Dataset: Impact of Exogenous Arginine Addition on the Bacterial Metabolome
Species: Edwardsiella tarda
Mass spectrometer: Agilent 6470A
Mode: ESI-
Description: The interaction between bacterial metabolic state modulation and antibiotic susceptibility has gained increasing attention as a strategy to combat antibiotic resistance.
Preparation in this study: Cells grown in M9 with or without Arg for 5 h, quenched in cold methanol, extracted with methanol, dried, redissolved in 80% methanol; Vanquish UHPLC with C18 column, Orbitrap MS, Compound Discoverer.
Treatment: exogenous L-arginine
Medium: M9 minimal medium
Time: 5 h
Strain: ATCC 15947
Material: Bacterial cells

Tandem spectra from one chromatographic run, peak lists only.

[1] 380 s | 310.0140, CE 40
# peak_mz|abundance (%)
103.919|17
104.927|7
146.960|9
174.955|16
181.159|13
221.026|47
224.165|4
225.149|19
236.985|4
242.176|69
244.131|6
246.148|4
250.993|4
264.158|100
265.017|24
266.024|12
290.981|9
310.016|14

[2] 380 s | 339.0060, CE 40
# peak_mz|abundance (%)
92.994|20
116.995|16
143.106|24
154.991|12
182.986|13
202.992|22
204.988|16
230.986|15
232.983|16
238.992|16
248.997|14
250.993|25
254.985|31
259.003|15
278.984|100
290.985|38
298.992|67
318.986|44

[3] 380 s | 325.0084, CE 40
# peak_mz|abundance (%)
68.995|14
92.994|13
142.992|12
178.992|16
190.992|15
214.992|14
216.989|31
218.986|10
219.234|17
228.987|19
240.988|10
244.980|22
254.983|11
256.982|30
264.988|87
276.988|13
284.999|51
304.986|100

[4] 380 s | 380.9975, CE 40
# peak_mz|abundance (%)
178.992|15
218.929|30
228.988|28
252.988|45
256.980|15
264.988|25
266.984|16
272.996|21
276.991|14
280.980|31
290.984|23
292.980|20
296.996|14
300.988|50
320.996|44
340.980|83
360.990|53
380.996|100

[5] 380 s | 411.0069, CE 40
# peak_mz|abundance (%)
68.994|33
178.992|29
190.991|32
206.897|84
214.992|32
220.073|59
238.992|32
262.993|40
264.987|50
274.886|60
290.989|38
302.984|98
310.994|40
322.993|34
330.979|100
350.984|90
370.992|78
390.992|95

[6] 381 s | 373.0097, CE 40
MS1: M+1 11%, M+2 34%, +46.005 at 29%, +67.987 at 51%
# peak_mz|abundance (%)
178.992|17
216.989|31
221.151|13
226.993|10
228.989|100
237.111|11
242.987|11
248.995|85
264.988|49
266.985|43
269.003|56
284.998|19
289.010|26
292.982|46
304.986|10
312.988|41
332.995|42
352.986|44

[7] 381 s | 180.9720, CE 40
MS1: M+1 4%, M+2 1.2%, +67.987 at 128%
# peak_mz|abundance (%)
68.994|6
112.984|100
132.989|3
140.994|5
160.985|5
161.001|8

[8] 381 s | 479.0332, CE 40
# peak_mz|abundance (%)
92.994|29
206.897|45
226.992|66
240.990|54
246.998|66
274.885|28
274.992|92
290.984|38
295.000|100
314.984|43
315.007|30
335.009|53
338.986|31
350.988|34
358.982|33
398.994|52
418.998|47
459.006|55

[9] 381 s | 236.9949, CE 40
# peak_mz|abundance (%)
92.995|23
104.995|4
142.992|8
166.992|6
169.087|3
169.122|10
170.987|10
176.996|8
180.989|5
188.996|5
192.989|3
197.003|11
208.983|10
209.115|3
216.989|100
218.124|12

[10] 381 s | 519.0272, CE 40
# peak_mz|abundance (%)
78.958|36
92.994|8
96.968|9
112.984|7
134.046|100
180.034|6
211.000|7
248.097|20
264.989|12
286.990|7
302.985|7
314.985|50
334.991|29
354.998|29
375.004|20
395.010|14
418.995|6
459.001|6

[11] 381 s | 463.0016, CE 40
# peak_mz|abundance (%)
78.958|4
135.044|8
290.985|5
295.264|100
318.982|4
338.990|3
442.995|4
463.004|8

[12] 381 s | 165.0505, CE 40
# peak_mz|abundance (%)
148.052|97
149.060|100

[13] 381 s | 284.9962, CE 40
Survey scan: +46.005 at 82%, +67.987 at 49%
# peak_mz|abundance (%)
116.994|8
128.994|9
140.995|5
166.992|7
176.996|7
178.992|43
194.987|7
197.002|9
198.999|5
204.990|6
214.993|7
216.989|69
224.995|11
236.995|7
244.982|72
256.982|7
264.988|100
268.942|12

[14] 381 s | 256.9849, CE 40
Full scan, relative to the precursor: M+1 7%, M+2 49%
# peak_mz|abundance (%)
92.994|100
116.927|10
140.995|29
142.991|13
170.987|12
180.988|7
181.159|16
188.996|9
190.992|6
192.989|7
208.983|31
216.989|36
225.149|38
228.989|13
236.975|40
236.998|13
243.160|7
256.981|73

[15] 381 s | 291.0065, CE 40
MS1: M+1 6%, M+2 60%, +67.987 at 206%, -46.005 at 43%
# peak_mz|abundance (%)
92.994|26
116.994|27
154.991|50
166.991|31
186.998|53
194.986|15
202.992|83
204.989|94
207.005|22
219.046|29
220.984|16
223.000|46
230.986|56
240.988|53
242.983|27
250.993|96
270.981|100
271.004|36

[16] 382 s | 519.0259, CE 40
# peak_mz|abundance (%)
78.958|26
96.968|10
107.035|11
134.046|100
211.000|11
219.112|30
248.096|20
262.992|8
264.989|13
266.984|6
278.984|6
314.986|64
328.983|9
334.992|38
354.999|33
375.005|20
395.008|12
499.009|8

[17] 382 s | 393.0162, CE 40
# peak_mz|abundance (%)
216.989|28
228.989|26
240.988|40
256.980|35
264.987|95
266.986|37
276.990|29
284.995|29
288.991|28
292.981|65
302.984|36
304.987|37
306.982|30
312.987|75
324.992|28
332.995|81
352.983|100
372.995|84

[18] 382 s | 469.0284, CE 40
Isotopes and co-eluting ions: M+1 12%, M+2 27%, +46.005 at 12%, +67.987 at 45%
# peak_mz|abundance (%)
228.989|11
255.005|13
264.989|100
266.985|11
278.986|26
284.995|69
305.003|58
316.985|15
325.009|55
328.985|11
345.019|28
348.992|18
365.023|10
368.991|14
388.994|21
408.995|16
428.995|18
449.017|19

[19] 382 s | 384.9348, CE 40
# peak_mz|abundance (%)
59.013|13
112.984|100
180.972|13
187.133|18
216.989|8
219.891|7
228.988|7
240.988|19
248.961|11
260.997|9
276.987|13
278.984|15
281.005|10
304.986|10
316.982|7
324.989|15
344.984|14
364.981|23

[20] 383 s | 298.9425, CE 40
# peak_mz|abundance (%)
79.956|21
98.955|8
116.995|5
190.992|6
202.992|3
204.988|3
210.999|3
218.986|5
219.061|3
228.988|3
230.983|3
232.984|5
238.992|11
250.992|4
259.001|7
278.983|32
282.995|4
298.943|100

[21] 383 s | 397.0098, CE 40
# peak_mz|abundance (%)
90.932|57
192.928|38
202.992|32
240.988|93
248.996|31
252.986|48
268.981|71
272.994|44
276.986|41
288.988|72
290.985|100
296.996|38
308.996|40
316.981|83
328.981|40
336.989|78
356.984|96
376.991|89

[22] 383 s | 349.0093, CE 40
# peak_mz|abundance (%)
92.994|11
115.920|10
178.992|14
202.992|13
216.989|19
219.948|13
240.988|56
244.983|11
252.989|20
260.996|13
264.988|20
268.982|51
278.984|15
280.981|20
288.988|65
300.991|13
308.995|52
328.979|100

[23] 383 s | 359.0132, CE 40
# peak_mz|abundance (%)
74.990|14
92.994|22
202.992|14
204.989|13
218.082|20
230.986|12
250.992|19
252.988|16
254.986|100
268.943|45
274.992|30
278.981|24
284.974|18
290.984|45
298.993|24
318.976|46
338.983|51
342.961|87

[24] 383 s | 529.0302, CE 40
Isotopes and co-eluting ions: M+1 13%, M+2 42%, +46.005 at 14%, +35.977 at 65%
# peak_mz|abundance (%)
219.898|99
234.999|25
240.990|28
264.989|28
276.987|85
290.989|32
296.997|64
304.986|42
317.001|33
324.989|100
340.983|32
344.993|72
365.001|49
385.008|45
405.014|31
469.006|28
509.012|26
529.023|59

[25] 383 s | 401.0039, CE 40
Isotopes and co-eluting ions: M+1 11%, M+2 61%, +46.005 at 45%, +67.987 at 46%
# peak_mz|abundance (%)
112.984|16
228.988|44
248.995|20
252.987|23
256.983|34
264.989|24
266.985|26
276.988|36
290.985|29
292.981|20
294.979|15
296.997|35
300.988|31
317.005|18
320.992|26
340.981|100
360.988|55
380.992|58

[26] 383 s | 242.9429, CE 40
# peak_mz|abundance (%)
146.960|15
174.955|19
181.159|72
182.162|15
198.185|4
202.993|4
223.001|4
224.165|16
225.149|100
226.152|23

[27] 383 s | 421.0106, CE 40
# peak_mz|abundance (%)
152.995|46
228.989|37
253.217|91
256.981|29
264.988|45
266.985|39
276.987|38
292.981|41
296.992|30
300.987|30
311.974|35
314.983|30
340.981|84
360.989|43
374.244|48
380.990|61
400.988|62
421.007|100

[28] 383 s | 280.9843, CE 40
# peak_mz|abundance (%)
96.959|7
116.995|14
164.995|6
166.992|12
190.992|5
194.987|11
200.996|8
204.989|17
213.149|7
214.993|6
216.988|8
221.003|11
232.983|23
240.988|89
252.989|9
260.978|14
260.995|43
280.983|100

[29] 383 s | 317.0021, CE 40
# peak_mz|abundance (%)
112.984|100
116.994|4
180.972|10
190.992|4
219.870|3
228.988|11
240.988|4
248.996|6
249.110|9
256.982|16
266.986|12
268.981|4
276.988|17
296.997|18

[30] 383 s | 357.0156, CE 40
# peak_mz|abundance (%)
92.995|22
112.984|18
116.995|17
202.992|14
204.989|15
221.118|24
240.989|32
243.100|43
266.986|66
268.982|33
276.988|32
288.988|20
289.105|28
290.985|17
296.997|39
311.088|21
316.981|100
336.988|71

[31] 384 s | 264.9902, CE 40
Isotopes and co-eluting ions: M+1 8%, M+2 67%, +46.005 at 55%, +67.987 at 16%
# peak_mz|abundance (%)
112.984|3
116.995|4
128.994|5
166.991|3
176.995|6
178.992|27
185.001|3
194.987|4
197.001|6
204.989|4
205.007|3
214.991|3
216.989|46
224.995|8
244.132|5
244.982|47
246.146|4
264.989|100

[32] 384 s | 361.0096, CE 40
# peak_mz|abundance (%)
68.994|22
116.927|15
216.989|16
220.238|27
226.993|16
250.993|15
252.988|94
264.989|17
270.941|25
272.995|41
276.990|14
280.981|65
290.985|33
292.981|26
300.989|100
320.996|82
340.989|97
344.960|58

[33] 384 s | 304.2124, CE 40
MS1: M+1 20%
# peak_mz|abundance (%)
68.994|11
92.995|8
116.995|8
146.960|12
154.992|10
174.955|18
178.991|33
197.003|10
214.993|9
216.989|55
217.993|8
224.997|9
228.989|11
244.982|54
256.983|18
264.988|100
283.985|11
284.997|50

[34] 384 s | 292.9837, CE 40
# peak_mz|abundance (%)
68.994|14
92.995|60
140.995|14
178.992|31
185.002|13
202.993|12
204.989|12
205.009|12
206.988|15
212.996|15
216.988|26
232.984|15
233.006|22
242.985|45
244.982|30
252.988|100
264.988|18
272.998|94

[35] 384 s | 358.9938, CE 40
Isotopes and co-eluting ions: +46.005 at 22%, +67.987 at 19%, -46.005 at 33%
# peak_mz|abundance (%)
74.990|6
92.994|7
202.992|5
218.811|6
250.992|7
252.989|6
254.986|29
268.942|21
271.000|5
274.992|9
278.982|8
284.974|9
290.985|17
298.994|11
318.977|17
338.984|17
342.961|43
358.992|100

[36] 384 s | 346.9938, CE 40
# peak_mz|abundance (%)
68.994|16
112.984|14
130.991|14
190.990|11
202.990|11
218.903|15
222.997|10
228.987|9
238.991|16
240.988|42
258.999|13
266.983|18
278.984|39
286.991|22
298.991|8
306.977|81
326.983|61
346.991|100

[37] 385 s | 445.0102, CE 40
# peak_mz|abundance (%)
112.984|32
219.192|98
240.988|32
252.986|55
272.996|33
276.989|45
280.985|38
288.989|41
290.986|46
300.990|54
316.986|33
318.982|41
320.997|50
344.994|38
364.980|100
384.986|61
404.991|74
424.991|86

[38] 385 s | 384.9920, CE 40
# peak_mz|abundance (%)
112.984|100
180.972|14
216.989|6
228.989|7
240.988|15
248.960|11
260.997|10
264.988|7
266.985|6
276.988|13
278.985|15
281.003|8
304.981|11
316.980|7
324.989|15
344.984|14
364.982|20
384.994|31

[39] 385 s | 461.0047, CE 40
# peak_mz|abundance (%)
226.992|34
240.989|44
252.991|33
257.003|39
264.989|41
268.984|33
288.990|35
290.986|28
296.994|46
312.991|50
314.988|47
340.989|28
360.995|47
380.987|46
400.995|55
420.995|53
440.990|63
461.004|100

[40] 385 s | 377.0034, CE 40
# peak_mz|abundance (%)
92.994|32
219.213|32
240.988|58
242.985|32
266.987|24
268.944|37
268.985|47
276.987|41
284.974|88
288.988|43
290.985|37
292.982|100
296.994|31
316.987|73
336.994|53
342.961|34
356.989|50
358.993|96

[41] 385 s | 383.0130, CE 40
# peak_mz|abundance (%)
178.993|20
190.992|26
228.989|28
238.993|32
256.983|34
258.999|23
262.991|21
266.984|27
274.992|19
276.990|19
278.986|24
283.001|30
294.981|25
302.983|100
314.984|45
322.990|81
342.986|70
362.997|70

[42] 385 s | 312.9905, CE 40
# peak_mz|abundance (%)
92.994|19
116.994|9
140.994|10
178.992|25
206.987|11
216.989|23
219.097|11
224.996|8
226.993|8
228.988|10
233.002|8
242.985|25
244.982|27
252.988|73
264.989|25
272.999|68
292.984|75
312.986|100

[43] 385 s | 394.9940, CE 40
# peak_mz|abundance (%)
102.948|24
146.937|28
190.928|27
202.992|24
227.201|48
240.989|50
264.988|27
268.983|33
271.001|25
274.993|24
278.981|24
288.989|23
306.978|37
314.984|100
326.985|30
334.987|61
354.985|90
374.991|81

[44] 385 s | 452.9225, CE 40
# peak_mz|abundance (%)
112.984|100
180.973|18
240.989|14
248.960|36
268.985|10
276.990|11
278.987|9
285.207|10
288.989|8
304.986|9
308.996|8
328.980|18
348.993|8
352.983|13
372.992|10
392.991|12
412.996|14
432.987|14

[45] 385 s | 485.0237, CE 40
# peak_mz|abundance (%)
78.958|31
196.037|15
252.988|27
264.989|13
269.211|14
285.206|12
287.223|100
288.227|23
288.989|14
290.986|25
300.992|16
320.997|17
340.982|32
360.996|16
404.986|17
420.958|14
444.997|19
465.004|20

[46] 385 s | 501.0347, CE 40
# peak_mz|abundance (%)
216.989|21
218.223|38
218.264|18
228.989|18
276.988|84
288.990|17
290.985|44
296.996|100
317.003|77
328.983|21
337.008|69
356.977|31
357.014|40
376.981|29
400.997|19
441.000|19
461.005|28
481.025|17

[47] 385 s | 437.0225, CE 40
# peak_mz|abundance (%)
79.956|33
96.959|20
218.986|19
252.989|57
266.986|26
270.922|25
272.995|67
290.984|17
293.003|38
311.974|76
312.975|100
313.010|20
313.971|24
336.989|20
376.984|26
396.994|22
417.003|24
418.959|86

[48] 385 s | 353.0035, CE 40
# peak_mz|abundance (%)
96.959|41
102.947|33
116.927|24
149.060|36
178.992|28
216.989|66
228.988|67
248.996|43
252.987|31
264.988|82
266.985|100
269.004|22
273.001|28
284.998|23
292.980|64
304.983|23
312.987|67
332.987|63

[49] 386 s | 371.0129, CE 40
# peak_mz|abundance (%)
92.995|33
178.991|24
214.992|38
216.989|58
218.263|59
242.986|27
244.983|26
246.999|28
262.991|38
264.987|36
266.985|78
271.002|28
286.991|35
290.984|100
302.983|63
310.994|68
330.986|86
350.985|92

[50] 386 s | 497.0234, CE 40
# peak_mz|abundance (%)
216.989|21
218.795|81
240.989|23
246.999|24
264.988|100
273.015|23
284.996|45
292.984|45
312.989|69
332.996|70
352.999|40
373.005|36
376.985|33
393.011|22
416.990|31
436.992|22
456.997|37
477.011|43

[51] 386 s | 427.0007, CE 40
# peak_mz|abundance (%)
179.026|20
180.034|38
248.097|100
249.100|74
252.989|24
262.994|20
290.984|33
298.993|25
300.989|24
318.976|32
326.983|48
338.983|30
342.966|24
346.988|49
358.993|92
366.990|52
386.995|48
407.004|47

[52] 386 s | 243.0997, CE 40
# peak_mz|abundance (%)
92.994|10
116.994|5
118.965|18
128.994|5
146.960|72
166.990|4
174.955|100
175.112|9
182.163|7
183.004|3
194.987|10
202.992|17
211.132|3
218.248|7
222.979|6
223.001|16
226.153|11
243.100|82

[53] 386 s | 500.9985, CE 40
# peak_mz|abundance (%)
116.994|15
218.221|31
240.988|16
276.988|74
288.989|13
290.986|44
296.996|100
317.002|60
326.990|15
328.986|24
337.007|44
356.979|28
357.016|29
376.981|16
377.025|16
440.995|15
460.998|16
481.013|27

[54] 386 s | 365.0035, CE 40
# peak_mz|abundance (%)
116.995|22
190.992|26
218.987|21
221.002|20
228.988|48
240.987|47
256.980|47
260.995|32
264.987|85
266.985|33
276.988|86
278.984|77
285.000|48
296.995|44
304.980|81
316.981|44
324.988|100
344.981|78

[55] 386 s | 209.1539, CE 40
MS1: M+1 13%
# peak_mz|abundance (%)
78.958|14
87.924|1
92.994|5
96.959|3
120.938|1
125.001|1
140.995|3
142.991|4
145.007|1
161.001|2
165.092|1
165.164|1
168.990|1
180.989|3
183.175|1
188.996|4
189.015|1
209.154|100

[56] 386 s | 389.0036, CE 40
# peak_mz|abundance (%)
92.995|30
209.154|87
214.992|18
216.989|35
218.851|31
252.989|41
264.988|28
280.982|32
288.986|43
300.989|37
302.987|19
304.978|23
308.996|44
321.131|66
328.981|100
340.980|30
348.988|74
368.991|68

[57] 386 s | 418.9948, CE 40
# peak_mz|abundance (%)
214.992|8
216.988|8
220.750|8
228.989|12
234.998|10
255.006|12
266.985|14
275.015|8
290.984|12
294.982|11
314.987|15
318.985|9
338.985|14
358.990|14
374.245|100
378.988|19
398.987|19
418.998|24

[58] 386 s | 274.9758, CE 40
# peak_mz|abundance (%)
68.995|12
92.995|79
130.991|37
138.910|12
140.995|10
156.920|8
158.987|56
174.982|10
178.992|15
206.897|30
206.987|18
208.983|10
214.992|23
218.214|15
226.992|16
235.003|14
254.984|74
274.977|100

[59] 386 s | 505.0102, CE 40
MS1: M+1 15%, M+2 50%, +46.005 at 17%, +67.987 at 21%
# peak_mz|abundance (%)
218.766|33
240.990|12
264.991|18
288.990|14
290.987|60
300.988|14
310.993|16
316.985|12
340.982|100
360.988|45
376.987|15
380.993|38
401.002|26
424.991|14
436.962|15
444.998|14
464.998|24
485.007|22

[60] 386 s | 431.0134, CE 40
# peak_mz|abundance (%)
78.958|38
226.994|35
240.989|40
246.999|37
264.987|45
278.986|32
287.011|30
302.983|63
306.977|56
314.987|33
322.994|28
326.989|31
330.985|58
342.986|31
350.986|65
370.990|76
390.990|100
410.999|83

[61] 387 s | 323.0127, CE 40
# peak_mz|abundance (%)
92.994|9
116.995|12
166.992|16
178.992|17
198.998|15
214.992|23
216.989|56
219.002|8
220.197|13
232.981|9
235.000|18
242.986|20
252.989|13
254.983|29
256.981|8
262.993|38
282.975|69
302.983|100

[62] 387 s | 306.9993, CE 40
# peak_mz|abundance (%)
92.995|13
102.956|39
112.984|6
116.994|6
178.992|5
190.992|12
206.987|5
216.989|23
218.987|12
220.114|5
226.992|17
238.992|13
240.989|14
247.000|24
259.001|6
266.985|100
278.984|12
286.990|46

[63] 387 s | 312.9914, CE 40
# peak_mz|abundance (%)
92.995|19
116.994|10
140.995|14
178.992|29
183.011|10
202.992|8
206.987|16
216.989|31
220.044|18
226.993|13
228.988|15
233.002|10
242.985|22
244.982|41
252.988|92
264.989|34
272.999|89
292.979|100

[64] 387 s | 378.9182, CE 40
# peak_mz|abundance (%)
68.994|12
112.985|12
146.960|48
174.955|100
240.987|13
242.943|21
243.100|15
250.992|11
252.989|19
268.983|10
270.999|9
278.984|10
290.985|44
298.993|16
311.086|11
318.977|42
338.983|41
358.991|37

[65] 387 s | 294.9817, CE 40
# peak_mz|abundance (%)
130.982|19
140.995|18
158.978|37
178.992|36
206.986|27
214.992|30
216.988|16
226.992|38
228.988|33
230.985|53
235.003|32
244.983|17
247.001|19
254.982|68
255.009|18
266.985|52
274.989|57
294.981|100

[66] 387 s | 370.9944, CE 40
# peak_mz|abundance (%)
92.994|20
214.992|19
216.989|32
220.215|13
240.988|15
242.987|13
244.982|23
262.992|19
264.989|24
266.984|49
270.998|14
286.992|22
290.984|69
302.984|49
310.993|39
330.985|44
350.991|56
370.992|100

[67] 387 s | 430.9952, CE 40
# peak_mz|abundance (%)
78.958|22
190.992|17
222.998|21
228.988|18
240.988|20
246.998|26
264.990|21
278.987|23
302.984|35
306.978|26
314.986|21
326.989|18
330.976|30
350.984|43
370.988|36
390.982|57
410.990|46
430.997|100

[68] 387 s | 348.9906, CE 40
# peak_mz|abundance (%)
92.995|8
178.992|7
202.992|8
216.988|13
220.796|8
238.992|6
240.988|35
244.984|9
252.988|14
264.991|8
268.982|33
278.988|10
280.980|12
288.987|44
300.988|13
308.996|42
328.980|82
348.987|100

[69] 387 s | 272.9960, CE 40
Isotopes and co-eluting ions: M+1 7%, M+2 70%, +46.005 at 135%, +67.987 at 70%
# peak_mz|abundance (%)
116.994|20
140.994|7
166.991|17
178.991|7
185.001|10
202.992|8
204.989|21
205.085|10
206.094|9
212.996|13
216.989|10
222.998|7
229.084|8
232.981|46
233.003|14
244.984|8
252.987|69
272.996|100

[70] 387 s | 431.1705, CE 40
# peak_mz|abundance (%)
78.958|35
217.970|99
222.999|35
226.993|34
228.989|34
240.989|38
246.999|46
264.988|48
278.983|42
302.985|65
306.983|41
314.988|33
326.989|36
330.977|60
350.986|72
370.989|74
390.983|100
410.993|93

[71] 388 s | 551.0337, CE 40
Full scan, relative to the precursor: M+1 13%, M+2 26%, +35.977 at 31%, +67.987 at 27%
# peak_mz|abundance (%)
116.928|12
217.985|100
246.999|12
276.990|32
288.990|14
290.986|23
326.985|85
338.987|16
340.985|18
346.991|72
362.990|14
366.998|49
387.006|40
407.010|31
427.016|16
447.022|13
491.001|19
531.011|17

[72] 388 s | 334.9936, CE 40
# peak_mz|abundance (%)
92.995|11
115.919|25
130.943|25
170.987|17
190.992|13
216.988|21
218.986|15
226.992|17
228.989|42
244.983|16
247.000|15
264.989|16
266.985|60
274.992|28
294.977|70
306.979|13
314.984|100
334.989|92

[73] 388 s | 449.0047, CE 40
# peak_mz|abundance (%)
219.769|48
240.989|33
264.987|74
284.995|36
290.985|27
298.993|25
300.986|40
302.987|32
305.001|36
325.004|35
328.984|26
340.980|41
348.992|40
368.983|48
388.986|52
408.989|38
428.998|41
449.000|100

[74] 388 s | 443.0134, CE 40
# peak_mz|abundance (%)
68.995|22
102.956|56
112.985|28
202.993|29
218.030|100
238.932|22
238.992|24
240.988|20
250.993|19
268.983|19
290.986|32
314.984|65
326.987|21
342.980|69
362.985|59
382.996|40
402.986|81
422.991|61
